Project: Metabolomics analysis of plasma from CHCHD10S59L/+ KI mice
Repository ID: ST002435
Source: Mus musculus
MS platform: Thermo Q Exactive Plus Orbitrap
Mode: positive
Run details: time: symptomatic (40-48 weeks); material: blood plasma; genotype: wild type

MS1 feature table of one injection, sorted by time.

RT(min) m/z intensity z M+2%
1.55 204.058 7.4e5 - -
1.55 659.484 7.3e5 2 -
1.55 688.506 6.2e5 - -
1.55 158.154 5.9e5 - -
1.55 596.108 4.3e5 - -
1.55 561.751 4.2e5 - -
1.55 237.088 3.6e5 - -
1.55 615.122 2.6e5 3 -
1.56 532.331 9.2e5 - -
1.56 576.427 3.0e5 3 -
1.56 207.039 1.6e6 1 -
1.56 81.071 1.1e6 - -
1.56 630.464 6.1e5 2 -
1.56 115.095 3.6e5 - -
1.56 69.071 3.3e5 - -
1.56 305.176 3.1e5 - -
1.56 325.407 3.0e5 - -
1.57 67.055 8.7e5 - -
1.57 206.045 7.0e5 - -
1.57 195.077 5.0e5 - -
1.57 557.080 3.2e5 3 -
1.57 519.336 2.8e5 - -
1.57 460.355 2.5e5 - -
1.57 537.731 2.5e5 - -
1.57 798.584 2.4e5 - -
1.57 161.071 2.4e5 - -
1.57 342.276 4.6e5 - -
1.57 172.097 4.5e5 - -
1.57 532.295 4.2e5 - -
1.57 302.217 3.4e5 - -
1.57 533.335 3.1e5 - -
1.57 262.181 3.1e5 - -
1.58 251.103 1.5e6 1 -
1.58 689.007 6.1e5 - -
1.58 200.128 4.4e5 - -
1.58 256.155 3.9e5 - -
1.58 295.109 3.9e5 - -
1.58 206.055 3.0e5 - -
1.58 395.255 3.0e5 - -
1.58 158.045 2.6e5 - -
